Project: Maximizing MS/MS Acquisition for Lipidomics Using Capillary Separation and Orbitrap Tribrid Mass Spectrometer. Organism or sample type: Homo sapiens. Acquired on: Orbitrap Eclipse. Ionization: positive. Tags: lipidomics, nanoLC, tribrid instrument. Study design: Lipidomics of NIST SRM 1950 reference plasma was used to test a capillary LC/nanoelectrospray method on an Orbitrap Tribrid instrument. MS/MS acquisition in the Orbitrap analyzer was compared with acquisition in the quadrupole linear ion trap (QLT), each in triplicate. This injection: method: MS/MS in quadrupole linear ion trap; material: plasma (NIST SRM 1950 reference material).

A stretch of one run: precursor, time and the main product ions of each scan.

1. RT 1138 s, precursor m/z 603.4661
320.805 5
321.217 100
339.152 73

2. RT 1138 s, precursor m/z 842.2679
81.001 17
104.111 17
137.045 16
183.927 100
222.165 27
239.129 15
321.160 53
327.302 30
328.199 17
359.925 15
406.019 19
464.821 21
504.904 16
551.895 17
560.214 17
571.770 67
585.121 36
598.044 52
598.958 19
612.240 20
641.971 24
656.287 27
657.973 15
686.133 93
694.533 15
698.258 26
725.996 80
726.365 86
753.982 24
754.308 26
782.315 31
796.577 18
808.346 19
808.740 15
818.090 20
824.168 29

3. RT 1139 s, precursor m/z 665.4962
80.981 5
94.995 7
184.075 100
184.922 11
274.945 5
313.153 11
340.366 5
353.146 75
381.137 4
396.261 5
409.213 23
497.384 9
533.410 7
605.531 5
609.458 9
611.637 5
630.405 4
647.485 9
648.335 5

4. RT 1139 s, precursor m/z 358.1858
54.937 6
57.025 31
67.024 7
68.969 6
71.027 26
73.074 4
81.021 19
83.073 13
85.071 22
91.030 6
95.102 28
97.105 14
99.011 100
100.014 42
109.145 17
123.142 9
137.007 4
176.957 4
225.122 5
226.122 4
228.919 7
267.247 5
270.107 21
303.092 6
341.232 37

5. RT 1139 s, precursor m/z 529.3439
184.119 100
361.175 8
417.289 39
473.358 19
511.468 11

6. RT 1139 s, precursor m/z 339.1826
54.945 17
56.992 100
67.046 11
69.037 18
71.049 56
72.946 45
81.077 26
83.050 20
85.122 34
97.093 19
98.974 74
102.087 9
109.093 21
111.093 10
123.160 13
133.045 8
154.967 5
158.976 6
169.014 7
172.981 18
177.000 19
183.053 9
187.009 29
190.944 25
197.026 7
201.027 16
205.048 9
215.108 9
225.079 6
229.099 9
267.194 8
284.326 24
285.289 29
299.171 7
323.151 9
325.001 13

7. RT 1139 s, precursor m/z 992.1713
148.937 68
355.677 28
370.694 14
383.442 26
383.748 17
395.978 12
398.711 22
410.686 18
411.763 52
412.114 11
425.087 23
425.864 36
426.683 56
427.148 12
452.652 23
453.812 41
467.862 44
468.726 45
484.016 10
494.745 22
495.951 53
496.838 13
509.883 49
510.756 18
511.064 28
513.802 21
524.888 25
537.072 16
537.926 75
577.247 16
579.756 12
619.123 21
619.805 100
620.237 10
622.138 19
654.311 12

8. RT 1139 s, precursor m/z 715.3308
121.004 11
171.052 14
180.977 8
184.047 7
184.988 38
186.912 14
188.942 46
197.240 7
199.034 24
201.064 7
203.030 12
204.993 10
209.105 7
211.113 7
213.086 9
215.044 7
216.936 8
229.173 8
237.142 9
239.000 12
241.285 7
252.993 8
259.110 9
267.064 7
283.118 7
297.118 8
313.094 7
325.014 10
334.989 11
337.161 31
339.191 100
340.129 22
341.215 29
395.023 8
397.069 8
433.170 7

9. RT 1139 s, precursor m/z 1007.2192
327.320 18
356.899 20
357.778 40
358.714 69
373.791 40
384.686 40
385.749 55
386.741 78
399.794 15
400.834 46
402.757 33
426.862 23
427.900 40
428.763 88
442.737 23
443.797 41
444.834 16
468.842 21
469.707 17
470.016 28
470.837 91
484.956 36
485.869 45
487.059 19
500.889 12
511.796 26
512.973 63
525.886 18
526.956 36
527.893 38
554.002 25
554.965 100
559.959 10
586.890 21
623.975 10
625.133 47

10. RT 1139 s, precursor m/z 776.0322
96.998 25
99.998 20
111.063 22
149.038 24
201.945 23
224.951 23
239.170 28
252.096 36
280.250 100
356.682 94
400.188 33
426.951 49
441.768 35
442.970 29
468.710 38
469.046 20
483.839 36
484.476 24
485.378 44
490.146 30
493.652 31
510.782 75
511.219 33
514.850 23
515.804 23
516.272 24
527.116 28
542.910 51
552.998 26
578.983 33
593.134 25
602.257 22
605.983 33
657.886 22
716.079 31
758.243 43

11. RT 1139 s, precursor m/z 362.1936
56.990 13
123.025 5
129.052 7
135.012 5
157.036 6
165.151 4
211.016 7
211.915 26
220.130 6
232.055 5
286.989 4
302.132 5
305.063 27
306.085 100
306.711 5
316.237 12
321.058 7
334.241 27
339.165 8
344.312 6
345.223 14

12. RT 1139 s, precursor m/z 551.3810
87.066 6
105.089 12
146.905 8
149.005 6
166.951 5
184.050 31
221.122 11
223.099 11
224.944 13
226.890 7
239.166 21
240.086 8
240.965 13
299.176 6
300.964 8
347.353 7
370.911 5
492.337 14
493.345 100
534.423 10

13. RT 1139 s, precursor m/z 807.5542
94.994 8
109.018 5
146.842 7
184.050 50
185.071 6
302.200 7
303.214 7
304.156 4
327.189 5
413.296 44
414.263 75
415.273 100
415.867 5
416.291 70
417.336 33
624.540 12
748.500 4
789.140 6
789.540 6

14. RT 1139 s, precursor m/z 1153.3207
289.118 100
577.274 100
595.231 45

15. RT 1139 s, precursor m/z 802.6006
68.941 10
71.051 14
81.035 24
82.997 15
83.981 18
95.089 26
96.019 8
97.042 15
109.091 17
111.129 23
135.003 9
140.018 11
148.990 37
150.005 11
167.205 7
184.072 100
185.012 10
193.939 8
222.171 10
238.146 16
256.050 8
263.217 11
280.187 45
281.317 10
284.237 12
306.048 22
324.229 18
328.128 34
338.291 9
360.410 7
538.125 8
558.661 8
590.425 7
697.987 7
743.483 8
784.392 12

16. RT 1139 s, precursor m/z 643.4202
70.999 7
83.022 11
88.061 6
95.093 7
121.041 6
123.097 8
146.983 7
173.142 5
178.904 9
185.023 4
193.026 17
195.008 6
207.031 6
221.080 7
235.213 5
257.111 9
277.256 22
290.866 8
295.295 7
307.057 5
313.288 27
341.279 8
351.382 7
361.111 100
362.286 5
363.288 14
455.106 5
460.241 9
483.235 7
547.270 5
581.719 4
583.406 13
584.505 7
599.621 6
607.518 7
625.534 17

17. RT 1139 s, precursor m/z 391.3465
167.104 100

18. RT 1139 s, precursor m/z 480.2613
81.024 5
88.064 7
89.059 21
133.080 14
172.969 13
176.938 16
184.032 23
186.998 31
188.993 6
190.991 24
201.078 15
204.944 22
214.837 5
215.190 5
225.178 5
227.155 5
229.061 6
239.147 7
240.961 8
242.977 9
254.958 6
257.061 6
271.150 5
283.036 13
335.089 5
337.134 7
339.028 13
339.338 18
340.159 23
341.306 100
366.132 5
369.860 5
421.354 6
422.402 50
450.226 13
464.467 9

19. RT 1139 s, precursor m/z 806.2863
94.999 6
184.060 19
301.115 7
302.211 8
303.131 6
413.310 42
414.299 90
415.342 100
416.295 44
490.017 5
788.406 12
806.296 54

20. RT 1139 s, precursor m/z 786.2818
81.064 13
82.982 8
95.067 15
106.984 4
109.097 8
121.072 7
123.085 9
125.077 5
126.026 6
135.138 5
140.129 47
163.085 4
164.986 8
166.062 4
169.085 4
182.186 7
184.044 76
264.113 9
265.114 10
280.231 4
282.217 7
290.135 21
308.310 100
396.261 5

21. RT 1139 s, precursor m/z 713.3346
123.102 6
171.032 20
174.948 11
181.039 10
185.020 50
188.994 47
194.982 12
199.020 31
203.079 23
209.089 6
212.861 12
217.109 7
223.161 13
227.071 8
236.920 6
241.022 7
251.023 7
255.101 9
267.130 9
296.887 6
297.258 9
298.185 6
309.006 6
310.878 7
323.050 5
324.880 8
325.350 6
327.237 15
335.334 7
337.090 46
339.152 100
340.169 9
352.983 7
392.943 9
395.127 9
431.275 7

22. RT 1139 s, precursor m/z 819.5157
80.967 17
85.052 11
121.043 12
123.113 12
184.047 100
184.932 13
205.087 11
308.315 10
311.936 13
313.068 19
361.117 17
404.267 14
413.425 21
425.042 16
429.373 16
430.354 10
431.288 67
450.008 10
517.156 15
523.132 11
524.198 17
539.019 19
577.577 11
588.448 10
616.548 11
636.979 11
638.533 53
653.093 12
697.078 12
697.619 19
702.317 24
734.581 13
761.510 22
776.678 25
786.285 14
803.491 17

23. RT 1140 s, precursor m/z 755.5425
81.001 6
83.058 10
123.034 16
124.913 6
184.032 61
185.048 7
224.905 5
236.023 5
256.979 5
281.324 5
299.150 9
301.085 12
340.149 34
361.386 4
365.321 83
380.065 5
392.235 6
401.188 5
413.281 96
437.385 5
468.651 6
472.855 4
473.345 7
499.497 4
540.468 7
553.138 7
566.442 8
570.220 6
570.575 91
571.006 11
631.655 6
638.411 4
693.114 5
696.455 9
737.674 7
755.532 100

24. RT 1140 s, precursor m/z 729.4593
71.084 5
111.021 5
166.965 5
171.076 7
174.854 4
180.967 5
183.947 14
184.986 55
188.959 28
199.026 20
202.899 29
209.204 8
212.980 5
223.122 11
227.067 7
239.215 4
240.989 5
252.976 7
255.237 5
283.272 6
301.314 4
327.329 28
335.160 7
336.977 8
337.323 25
339.210 100
357.124 5
399.477 5
413.259 9
446.246 7
447.353 15
543.525 5
617.344 24
625.691 5
669.392 4
685.314 5

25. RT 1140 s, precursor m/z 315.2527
54.968 11
57.056 37
67.015 5
69.021 15
71.021 27
82.966 7
91.004 12
92.071 7
93.032 11
95.059 10
97.058 19
107.130 7
111.023 9
121.129 53
123.105 4
131.108 5
133.022 7
139.108 88
149.021 19
150.982 4
156.952 6
158.990 6
167.018 6
185.082 24
187.055 11
203.125 100
226.142 8
227.090 6
241.128 5
258.849 4
297.085 4

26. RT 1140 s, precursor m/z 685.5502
272.224 5
327.214 30
358.819 7
359.222 12
359.923 9
429.917 5
430.277 4
570.557 100
685.542 31

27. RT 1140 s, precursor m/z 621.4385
137.168 4
173.123 7
176.998 7
184.075 44
185.070 12
186.091 7
187.134 24
191.014 26
197.064 5
201.001 20
205.033 18
211.062 7
214.053 4
219.045 8
229.137 7
240.161 4
243.053 9
254.982 5
269.060 5
299.133 4
335.122 4
337.013 5
337.315 6
339.114 29
340.156 64
341.148 100
341.718 5
367.278 5
384.722 5
406.855 6
482.189 4
511.173 5
549.171 5
563.440 6
588.483 4
605.549 10

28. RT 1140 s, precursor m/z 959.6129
171.008 13
172.960 15
187.122 28
189.029 18
190.994 20
201.030 12
213.015 14
289.850 12
296.956 12
299.078 26
312.970 32
324.973 14
327.078 45
328.062 19
335.208 13
336.918 13
337.940 15
339.186 100
340.213 52
340.986 62
341.305 50
342.049 38
353.082 12
355.138 27
367.166 13
368.885 14
395.135 41
396.123 29
397.034 86
398.021 20
398.331 25
400.029 11
526.113 15
678.382 15
679.358 17
680.412 46

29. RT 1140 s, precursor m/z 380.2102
56.907 12
71.032 12
81.033 15
89.027 15
95.004 11
97.033 10
102.047 14
123.067 18
141.082 11
143.053 16
157.028 11
170.953 58
174.931 42
181.018 23
184.958 100
189.054 99
195.247 14
198.982 65
202.155 13
202.911 63
208.985 13
212.995 18
216.902 27
222.935 25
225.096 11
227.072 11
236.906 15
237.258 14
238.955 19
255.185 11
281.166 15
321.257 18
335.204 19
337.147 59
339.255 68
362.144 10

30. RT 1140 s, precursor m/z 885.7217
88.998 9
132.979 27
178.898 14
184.061 29
246.981 14
271.069 10
282.838 9
285.243 13
311.006 12
321.129 100
339.109 43
341.250 13
363.244 11
369.255 11
385.239 9
388.167 10
408.180 16
417.398 11
462.248 13
464.205 16
475.260 10
485.870 17
509.259 10
513.005 12
515.320 10
534.473 12
541.359 11
638.805 25
702.392 11
772.615 9
804.345 17
817.580 13
832.300 10
836.946 9
868.377 15
869.588 11

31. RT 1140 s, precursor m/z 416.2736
119.017 100
120.080 60
202.056 5
346.009 5

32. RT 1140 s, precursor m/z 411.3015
57.017 4
174.961 6
243.073 7
299.196 31
327.014 4
355.192 100

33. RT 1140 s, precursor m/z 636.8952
232.156 4
254.205 5
384.755 9
385.154 6
386.886 5
393.169 19
399.705 10
401.252 9
416.110 6
427.654 12
428.710 35
441.860 7
442.746 8
443.984 6
454.667 6
457.010 13
469.263 7
469.790 12
470.843 15
483.903 7
485.124 8
485.786 12
495.192 7
498.821 9
499.798 8
512.027 7
512.940 13
525.112 57
527.681 7
528.072 6
538.863 11
555.001 14
581.231 100
581.626 16
583.730 8
621.038 5

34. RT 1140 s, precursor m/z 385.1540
57.027 20
73.011 13
75.040 6
82.904 9
91.101 11
95.131 6
105.011 7
123.023 5
149.069 19
151.037 11
165.023 13
167.050 12
169.034 6
220.926 9
221.259 8
223.072 25
225.132 33
226.060 19
227.074 64
228.932 11
236.948 6
239.033 19
241.009 25
243.182 5
245.992 7
275.054 22
283.069 6
297.052 14
298.189 7
299.171 15
301.023 14
313.305 6
327.228 34
331.121 100
358.811 6
369.297 18

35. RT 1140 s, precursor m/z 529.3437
105.097 6
184.061 34
185.100 9
361.199 9
362.203 14
417.258 33
418.268 100
473.330 8
474.295 65
512.453 8

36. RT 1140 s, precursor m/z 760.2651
69.002 6
71.015 7
80.968 12
83.106 10
95.123 12
97.049 5
99.063 8
109.067 8
184.034 68
221.232 8
238.146 6
239.166 13
264.296 14
282.231 100
327.181 4

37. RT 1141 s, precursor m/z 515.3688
58.927 27
66.973 8
79.066 68
81.080 7
83.065 5
86.090 10
88.082 4
96.987 88
98.029 5
99.136 5
107.071 8
109.105 26
119.092 59
123.100 5
124.997 5
127.993 5
137.084 42
148.979 4
153.064 16
184.058 24
239.281 15
327.280 5
347.177 18
403.225 100
413.300 29
441.284 9
459.310 61
497.429 12
515.374 76

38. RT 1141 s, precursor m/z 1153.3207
289.105 100
290.099 75
291.054 6
315.148 4
577.212 47
578.165 96
579.123 38
579.781 6
595.026 8
595.330 10
596.182 47
597.147 23

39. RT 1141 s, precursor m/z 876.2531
81.017 9
87.045 7
98.068 10
109.039 6
112.147 8
123.157 5
126.059 12
140.094 16
154.114 15
168.118 10
182.216 11
184.065 11
196.236 4
219.242 5
252.208 100
254.249 29
262.247 22
280.185 15
298.305 54

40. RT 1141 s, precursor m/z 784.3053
81.103 7
95.075 11
96.096 8
109.150 11
140.039 4
184.056 100
185.048 4
262.259 7
266.244 8
267.231 13
288.168 5
292.293 35
306.248 7
310.365 44
486.071 9
588.080 8
600.060 15
